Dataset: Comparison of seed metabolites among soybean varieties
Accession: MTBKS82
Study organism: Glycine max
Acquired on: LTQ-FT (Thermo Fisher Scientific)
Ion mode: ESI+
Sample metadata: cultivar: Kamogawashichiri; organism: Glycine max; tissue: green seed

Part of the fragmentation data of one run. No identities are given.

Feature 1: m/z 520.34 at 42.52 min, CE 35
[502.42,100] [184.13,39]
[503.46,20] [185.20,3]

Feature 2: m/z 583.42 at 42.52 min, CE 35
[491.41,100] [492.52,28]
[221.21,16] [425.47,11]
[565.41,7] [399.30,6]
[566.45,5] [385.37,4]
[477.41,4] [364.39,4]
[377.26,4] [247.33,4]
[235.33,2] [209.24,2]

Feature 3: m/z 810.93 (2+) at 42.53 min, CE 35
[737.09,100] [736.41,86]
[679.84,58] [680.59,55]
[1164.56,31] [722.66,24]
[666.58,21] [1165.58,21]
[788.63,19] [665.81,16]
[1221.57,16] [787.88,15]
[1065.59,11] [738.12,11]

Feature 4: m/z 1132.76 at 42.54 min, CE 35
[1101.42,100] [1102.38,5]
[665.29,4] [1043.51,3]
[892.42,2]

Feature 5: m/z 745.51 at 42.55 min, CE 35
[573.63,100] [727.22,19]
[572.69,18] [565.34,14]
[391.42,11] [607.67,9]
[725.96,7] [603.58,7]
[709.47,6] [555.23,5]
[608.41,5] [601.34,4]
[615.99,4] [416.63,4]

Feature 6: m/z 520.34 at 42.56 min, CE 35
[502.40,100] [184.08,48]
[503.48,30] [185.05,3]

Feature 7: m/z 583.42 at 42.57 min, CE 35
[491.38,100] [492.50,22]
[221.21,12] [425.37,10]
[565.52,9] [399.38,5]
[385.49,5] [566.47,4]
[364.36,4] [209.32,4]
[247.32,3] [426.45,3]
[377.32,3] [477.39,3]

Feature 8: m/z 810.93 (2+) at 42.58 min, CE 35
[736.37,100] [737.08,96]
[680.64,58] [679.85,44]
[788.21,37] [1164.57,32]
[666.06,32] [723.21,18]
[1165.56,18] [1221.67,15]
[793.20,15] [1065.54,12]
[722.36,12] [789.11,11]

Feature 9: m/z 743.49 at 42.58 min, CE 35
[573.59,100] [572.77,30]
[727.32,29] [694.61,19]
[604.42,14] [317.35,10]
[465.23,8] [602.41,7]
[676.30,7] [415.35,6]
[545.70,6] [632.43,6]
[710.49,5] [691.89,5]

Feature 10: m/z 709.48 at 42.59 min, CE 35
[597.57,100] [595.56,38]
[596.68,31] [598.64,21]
[317.33,3] [692.44,2]
[337.42,2] [561.78,2]
[333.41,2] [613.93,2]
[579.19,1] [539.52,1]
[689.32,1]

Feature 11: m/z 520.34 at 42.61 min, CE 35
[502.41,100] [184.16,45]
[503.45,30] [185.16,2]

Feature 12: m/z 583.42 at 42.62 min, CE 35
[491.42,100] [492.44,21]
[221.08,10] [565.46,8]
[425.42,8] [566.49,6]
[399.44,5] [477.38,5]
[377.33,4] [385.44,3]
[426.53,3] [209.34,3]
[375.49,3] [364.27,3]

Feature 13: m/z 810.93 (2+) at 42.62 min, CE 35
[736.60,100] [680.52,39]
[679.79,35] [737.51,26]
[1164.58,20] [722.63,18]
[1165.54,15] [788.19,15]
[666.52,10] [665.83,10]
[1221.66,9] [1065.47,8]
[727.72,8] [1222.67,7]

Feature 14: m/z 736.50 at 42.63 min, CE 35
[595.50,100] [596.52,37]

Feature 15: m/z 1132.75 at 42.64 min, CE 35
[1101.43,100] [1102.30,6]
[1043.45,5] [1083.63,4]
[665.34,2] [892.52,2]

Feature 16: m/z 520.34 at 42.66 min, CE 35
[502.45,100] [184.11,55]
[503.48,26] [185.20,3]
[501.33,1] [504.32,1]

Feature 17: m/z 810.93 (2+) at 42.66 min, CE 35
[736.62,100] [680.12,67]
[1164.60,18] [788.12,17]
[666.17,16] [737.60,15]
[722.61,13] [1165.67,11]
[680.95,10] [1221.68,8]
[1065.52,7] [1222.68,5]
[994.46,5] [789.20,5]

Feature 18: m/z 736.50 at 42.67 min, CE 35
[595.49,100] [596.53,38]

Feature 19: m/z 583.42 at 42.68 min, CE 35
[491.42,100] [492.47,29]
[221.19,12] [425.43,9]
[565.47,9] [385.40,4]
[247.26,4] [477.46,3]
[209.24,3] [399.35,3]
[377.22,3] [375.38,3]
[285.15,2] [207.16,2]

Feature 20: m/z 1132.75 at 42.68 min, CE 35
[1101.42,100] [1043.36,5]
[1102.67,3] [1083.80,2]
[647.44,1] [665.15,1]
[892.43,1]

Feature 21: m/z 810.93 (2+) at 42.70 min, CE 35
[736.64,100] [679.86,34]
[680.61,31] [788.12,20]
[1164.64,20] [737.64,19]
[666.20,19] [1165.59,11]
[722.61,11] [1065.47,9]
[1221.56,7] [727.90,7]
[789.15,7] [1222.60,4]

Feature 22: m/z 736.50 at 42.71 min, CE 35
[595.45,100] [596.43,37]
[317.24,1]

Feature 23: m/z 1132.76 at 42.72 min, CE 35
[1101.52,100] [1102.60,6]
[1043.32,4] [665.29,2]
[1083.53,2] [892.45,1]

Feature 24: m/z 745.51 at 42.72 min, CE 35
[573.44,100] [694.08,16]
[605.35,11] [601.68,11]
[726.92,11] [574.52,8]
[337.14,8] [467.21,8]
[335.43,6] [261.32,6]
[553.37,5] [253.37,5]
[415.23,5] [639.14,5]

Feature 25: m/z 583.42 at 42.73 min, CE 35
[491.40,100] [492.37,29]
[221.16,11] [565.42,9]
[425.31,7] [399.45,5]
[566.52,5] [375.43,4]
[477.39,4] [209.31,3]
[207.12,3] [204.85,3]
[385.50,3] [547.17,3]

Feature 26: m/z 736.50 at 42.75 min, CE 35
[595.49,100] [596.48,40]
[553.35,1] [461.22,1]

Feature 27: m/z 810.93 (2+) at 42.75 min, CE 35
[736.64,100] [680.11,65]
[1164.62,26] [737.68,24]
[666.17,20] [788.15,20]
[722.63,16] [1165.67,14]
[1221.69,12] [681.10,11]
[1065.52,9] [793.72,9]
[1222.65,7] [728.12,6]

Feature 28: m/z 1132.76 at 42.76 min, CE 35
[1101.40,100] [1043.45,5]
[1102.54,4] [665.33,2]
[1083.55,2] [892.62,1]

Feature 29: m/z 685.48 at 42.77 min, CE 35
[573.43,100] [317.35,9]
[574.49,7] [572.63,5]
[545.44,3] [668.55,3]
[313.51,2] [243.22,1]
[318.58,1] [407.51,1]

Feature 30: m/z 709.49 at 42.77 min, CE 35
[597.51,100] [596.67,57]
[595.57,45] [598.57,26]
[317.37,4] [579.61,3]
[335.43,2] [692.65,2]
[577.56,2] [318.20,2]
[521.61,1] [431.11,1]
[511.87,1] [261.42,1]

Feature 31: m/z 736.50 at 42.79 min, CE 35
[595.47,100] [596.56,39]

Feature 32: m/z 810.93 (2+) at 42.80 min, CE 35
[736.60,100] [680.12,65]
[1164.51,21] [666.17,21]
[722.60,18] [737.53,17]
[1165.55,13] [1221.61,11]
[681.14,11] [788.55,9]
[1065.55,9] [787.90,9]
[727.69,9] [793.89,8]

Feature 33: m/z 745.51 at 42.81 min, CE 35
[573.43,100] [572.47,25]
[727.24,23] [548.36,6]
[691.48,6] [603.64,5]
[725.93,5] [546.33,5]
[689.15,5] [601.13,4]
[694.12,4] [602.33,4]
[499.45,3] [632.31,3]

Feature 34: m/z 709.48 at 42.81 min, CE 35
[597.51,100] [596.55,42]
[595.48,41] [598.66,31]
[317.41,4] [690.46,2]
[549.33,1] [337.28,1]
[689.65,1] [579.41,1]
[318.30,1] [487.63,1]
[613.46,1] [523.56,1]

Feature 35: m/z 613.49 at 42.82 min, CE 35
[595.51,100] [521.54,39]
[596.55,27] [539.54,21]
[503.60,20] [397.31,13]
[522.65,12] [489.40,12]
[335.33,11] [450.26,10]
[529.61,9] [451.39,9]
[515.54,9] [449.41,8]

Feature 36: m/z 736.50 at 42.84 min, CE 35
[595.49,100] [596.53,35]

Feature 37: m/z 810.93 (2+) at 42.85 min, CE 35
[737.11,100] [736.36,98]
[680.54,55] [679.87,53]
[1164.62,27] [666.21,25]
[787.90,17] [723.09,16]
[1221.58,15] [1165.61,15]
[722.41,14] [788.60,13]
[1065.56,12] [793.11,12]

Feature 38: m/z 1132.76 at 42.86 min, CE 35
[1101.42,100] [1102.53,7]
[665.40,4] [1043.51,2]
[1083.72,1] [892.40,1]

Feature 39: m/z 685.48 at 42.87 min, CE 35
[573.54,100] [572.85,16]
[317.48,9] [574.52,7]
[545.46,3] [318.46,2]
[313.39,2] [335.30,2]
[585.89,1] [666.50,1]
[261.39,1] [653.47,1]

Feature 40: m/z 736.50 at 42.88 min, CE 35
[595.46,100] [596.46,44]

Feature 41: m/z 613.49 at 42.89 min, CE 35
[595.44,100] [521.43,37]
[596.49,30] [503.42,30]
[539.50,27] [489.50,16]
[335.33,12] [522.55,11]
[557.44,11] [577.49,9]
[341.46,9] [333.46,9]
[543.53,9] [423.41,9]

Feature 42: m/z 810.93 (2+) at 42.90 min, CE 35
[680.06,100] [736.36,95]
[737.07,93] [722.54,38]
[1164.50,29] [681.05,24]
[1165.67,17] [788.51,16]
[666.60,16] [787.87,15]
[665.84,14] [1221.61,14]
[1065.55,12] [1066.59,12]

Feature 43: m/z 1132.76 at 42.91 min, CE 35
[1101.41,100] [1043.62,9]
[1102.55,4] [1083.73,2]
[892.50,1] [665.37,1]

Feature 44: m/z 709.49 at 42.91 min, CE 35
[597.55,100] [596.68,51]
[595.54,40] [598.59,21]
[577.44,3] [317.15,3]
[578.39,2] [692.63,1]
[690.25,1] [599.33,1]
[315.34,1] [691.67,1]
[540.63,1] [614.85,1]

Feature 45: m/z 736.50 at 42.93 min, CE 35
[595.45,100] [596.48,37]
[476.16,1]

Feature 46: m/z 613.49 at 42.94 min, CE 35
[595.49,100] [521.56,49]
[539.42,35] [596.60,35]
[503.39,26] [335.37,19]
[522.57,16] [577.44,14]
[540.52,10] [557.61,9]
[337.41,9] [399.34,9]
[333.30,9] [450.30,8]

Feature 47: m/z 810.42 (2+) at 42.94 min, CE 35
[736.65,100] [680.54,39]
[679.88,33] [1164.61,22]
[722.69,20] [788.12,20]
[737.48,16] [666.11,13]
[1165.62,13] [1065.47,8]
[1221.60,6] [793.44,5]
[1222.56,5] [1066.39,5]

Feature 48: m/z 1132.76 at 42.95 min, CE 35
[1101.41,100] [1102.52,5]
[1043.42,5] [665.35,3]
[1083.50,2]

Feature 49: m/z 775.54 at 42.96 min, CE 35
[757.49,100] [613.54,97]
[739.52,85] [573.60,53]
[679.42,36] [721.72,26]
[405.32,25] [681.05,23]
[660.61,21] [318.46,21]
[497.25,19] [602.44,18]
[615.10,17] [323.51,17]

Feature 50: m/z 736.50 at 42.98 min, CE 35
[595.48,100] [596.47,40]

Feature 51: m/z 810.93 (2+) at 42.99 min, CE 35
[680.11,100] [736.36,87]
[737.07,85] [666.15,26]
[1164.59,26] [788.10,25]
[1165.60,19] [722.43,14]
[681.05,13] [793.37,13]
[1221.67,13] [1065.60,11]
[788.95,9] [1222.65,9]

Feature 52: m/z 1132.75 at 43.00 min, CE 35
[1101.45,100] [1043.30,7]
[1102.48,6] [665.49,2]

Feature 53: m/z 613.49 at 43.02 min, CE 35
[595.44,100] [596.55,41]
[521.47,36] [539.47,32]
[503.41,26] [522.55,17]
[489.45,13] [337.42,13]
[543.42,10] [335.42,9]
[333.30,9] [517.50,9]
[449.42,9] [451.51,9]

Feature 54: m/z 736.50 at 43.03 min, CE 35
[595.48,100] [596.51,45]

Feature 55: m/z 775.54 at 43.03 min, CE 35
[757.59,100] [613.48,71]
[739.39,70] [756.90,45]
[405.40,17] [497.69,16]
[545.03,15] [614.51,14]
[335.31,12] [557.40,12]
[740.63,11] [698.47,11]
[721.37,10] [701.73,10]

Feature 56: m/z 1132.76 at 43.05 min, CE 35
[1101.44,100] [1043.54,5]
[1102.30,4] [665.40,4]
[1083.90,2] [892.34,2]
[1102.94,1]

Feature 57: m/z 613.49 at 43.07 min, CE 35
[595.45,100] [521.43,42]
[596.54,33] [539.52,25]
[503.52,23] [337.30,15]
[522.54,14] [504.45,13]
[543.52,11] [577.51,11]
[489.44,11] [335.42,10]
[333.26,10] [517.52,9]

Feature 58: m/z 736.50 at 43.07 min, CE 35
[595.44,100] [596.46,37]

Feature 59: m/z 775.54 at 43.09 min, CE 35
[757.43,100] [613.54,58]
[739.46,43] [721.47,42]
[614.78,20] [758.58,18]
[697.67,17] [497.48,17]
[479.64,10] [686.44,10]
[239.27,9] [633.27,9]
[611.63,8] [703.42,8]

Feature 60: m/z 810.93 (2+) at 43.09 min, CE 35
[736.63,100] [680.09,50]
[1164.60,18] [666.16,17]
[681.12,14] [788.16,13]
[737.63,13] [722.67,13]
[1221.64,10] [1165.60,9]
[1065.53,7] [793.62,7]
[728.12,7] [1222.63,5]

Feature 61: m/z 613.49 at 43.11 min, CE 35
[595.47,100] [521.46,41]
[596.62,28] [539.47,27]
[503.42,25] [335.41,11]
[540.52,10] [529.57,10]
[504.55,9] [450.47,8]
[522.54,8] [489.57,8]
[337.40,7] [543.53,7]

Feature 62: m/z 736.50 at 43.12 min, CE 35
[595.44,100] [596.46,38]

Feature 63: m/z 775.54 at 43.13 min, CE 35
[757.56,100] [739.33,81]
[613.66,71] [721.62,44]
[697.42,23] [614.42,22]
[335.29,18] [719.28,13]
[703.50,12] [655.66,12]
[375.88,11] [573.09,11]
[662.71,11] [611.17,10]

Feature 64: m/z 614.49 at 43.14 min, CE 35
[595.54,100] [521.45,41]
[596.55,30] [539.48,26]
[503.51,21] [522.57,13]
[335.46,12] [517.48,11]
[337.41,10] [489.39,9]
[504.51,9] [540.52,9]
[557.42,8] [543.45,7]

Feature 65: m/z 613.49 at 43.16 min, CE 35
[595.52,100] [521.58,45]
[596.59,34] [539.47,24]
[503.57,17] [335.38,15]
[522.55,14] [489.52,11]
[337.42,11] [517.51,8]
[557.64,7] [317.45,7]
[577.65,7] [213.18,7]

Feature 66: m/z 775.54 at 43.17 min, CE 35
[613.49,100] [739.49,94]
[757.61,65] [335.33,37]
[756.93,34] [721.67,33]
[679.75,23] [533.55,22]
[461.45,20] [655.42,18]
[376.08,17] [614.68,17]
[405.13,14] [698.55,12]

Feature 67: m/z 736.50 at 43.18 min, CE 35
[595.42,100] [596.48,30]

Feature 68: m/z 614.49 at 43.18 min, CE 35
[595.48,100] [521.43,34]
[596.50,27] [539.49,25]
[503.45,21] [522.54,15]
[335.31,14] [337.40,13]
[489.45,12] [557.51,9]
[531.27,9] [543.50,8]
[504.43,8] [333.20,8]

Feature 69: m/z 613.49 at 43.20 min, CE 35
[595.49,100] [521.52,41]
[596.54,26] [503.45,24]
[539.43,21] [522.52,17]
[489.44,13] [337.45,11]
[335.35,9] [475.42,8]
[517.43,7] [540.46,7]
[543.51,7] [531.43,7]

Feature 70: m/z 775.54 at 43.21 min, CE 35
[613.56,100] [757.49,88]
[739.41,67] [721.25,42]
[335.28,37] [703.51,37]
[697.41,29] [405.18,27]
[614.56,25] [479.47,20]
[418.99,19] [612.90,17]
[756.31,17] [281.19,13]

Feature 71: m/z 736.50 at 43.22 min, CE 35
[595.44,100] [596.56,35]

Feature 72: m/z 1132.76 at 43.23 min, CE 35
[1101.43,100] [1102.52,5]
[1043.48,5] [665.51,2]
[891.89,1]

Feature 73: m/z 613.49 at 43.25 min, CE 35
[595.53,100] [521.47,36]
[596.58,31] [539.46,26]
[503.45,24] [337.29,14]
[522.60,14] [557.45,10]
[540.58,10] [529.60,9]
[335.50,9] [543.49,8]
[451.50,8] [504.45,7]

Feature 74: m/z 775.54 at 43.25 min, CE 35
[613.47,100] [757.36,91]
[739.48,65] [721.38,29]
[479.21,18] [614.61,17]
[697.31,16] [655.28,16]
[353.39,13] [497.39,11]
[501.73,10] [679.66,9]
[758.35,9] [722.62,9]

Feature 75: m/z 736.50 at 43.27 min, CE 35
[595.49,100] [596.47,41]

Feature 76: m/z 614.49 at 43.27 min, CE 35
[595.54,100] [521.48,37]
[596.57,35] [539.49,23]
[503.47,21] [522.48,14]
[335.24,14] [540.54,11]
[337.39,11] [529.52,10]
[333.34,9] [577.51,8]
[489.53,7] [557.45,7]

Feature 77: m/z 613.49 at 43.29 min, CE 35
[595.49,100] [521.51,42]
[539.45,29] [596.50,29]
[503.50,27] [337.36,16]
[522.58,15] [489.30,14]
[335.37,11] [529.48,11]
[540.51,9] [543.45,8]
[475.46,8] [557.58,8]

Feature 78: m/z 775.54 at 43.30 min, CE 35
[757.49,100] [613.62,87]
[739.34,61] [721.50,39]
[614.61,26] [756.82,19]
[697.45,19] [655.41,19]
[740.73,16] [703.29,16]
[333.36,16] [479.15,15]
[645.48,15] [335.21,12]

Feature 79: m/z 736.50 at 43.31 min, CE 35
[595.44,100] [596.53,33]

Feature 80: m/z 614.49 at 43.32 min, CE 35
[595.46,100] [521.46,43]
[596.52,37] [539.41,21]
[503.47,19] [489.45,16]
[335.38,13] [337.34,12]
[540.38,11] [522.58,11]
[559.65,8] [557.50,7]
[577.59,7] [504.43,6]

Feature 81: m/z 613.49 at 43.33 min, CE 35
[595.49,100] [521.41,43]
[596.57,28] [503.40,27]
[539.51,23] [522.43,19]
[337.49,17] [489.59,13]
[335.36,12] [543.48,10]
[577.48,9] [540.55,8]
[557.60,8] [517.66,8]

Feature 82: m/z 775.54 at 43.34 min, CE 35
[757.33,100] [613.66,85]
[739.58,62] [614.53,47]
[721.50,42] [405.33,31]
[685.71,24] [655.49,21]
[335.31,17] [738.89,16]
[679.19,14] [703.74,14]
[697.58,13] [661.61,12]

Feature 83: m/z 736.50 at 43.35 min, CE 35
[595.44,100] [596.56,29]
[317.23,1]

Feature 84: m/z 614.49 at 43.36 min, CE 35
[595.47,100] [521.48,49]
[596.52,35] [539.46,30]
[503.54,25] [337.37,18]
[335.31,15] [522.62,13]
[540.46,12] [557.47,12]
[489.42,12] [504.43,10]
[597.66,8] [577.54,8]

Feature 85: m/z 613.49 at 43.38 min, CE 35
[595.50,100] [521.45,40]
[596.51,37] [539.52,28]
[503.35,23] [522.56,14]
[335.34,14] [489.39,12]
[337.45,11] [557.53,10]
[577.55,9] [540.47,9]
[543.44,9] [529.54,8]

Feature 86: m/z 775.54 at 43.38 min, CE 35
[757.35,100] [613.55,83]
[739.49,67] [721.64,51]
[405.24,33] [697.50,24]
[703.47,22] [649.50,16]
[662.40,14] [756.08,13]
[519.17,13] [758.53,13]
[461.32,13] [351.20,12]

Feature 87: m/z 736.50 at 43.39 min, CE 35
[595.47,100] [596.51,32]
[317.50,1]

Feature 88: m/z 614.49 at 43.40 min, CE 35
[595.43,100] [521.45,43]
[596.53,32] [503.48,23]
[539.52,18] [522.55,15]
[335.26,14] [333.29,11]
[504.57,10] [337.32,9]
[529.46,9] [543.49,9]
[489.39,8] [517.50,8]

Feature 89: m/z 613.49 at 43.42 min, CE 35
[595.48,100] [521.39,51]
[596.59,31] [539.48,29]
[503.52,24] [335.35,13]
[522.58,13] [337.42,13]
[540.56,11] [557.45,11]
[489.51,9] [543.52,9]
[515.54,8] [504.60,8]

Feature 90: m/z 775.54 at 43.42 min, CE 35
[757.42,100] [613.51,67]
[739.43,60] [614.65,20]
[721.38,20] [697.42,16]
[740.39,12] [703.57,12]
[758.43,11] [479.54,9]
[353.44,9] [558.52,8]
[497.33,8] [756.79,7]

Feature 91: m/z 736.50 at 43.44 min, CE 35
[595.47,100] [596.48,37]
[317.46,1]
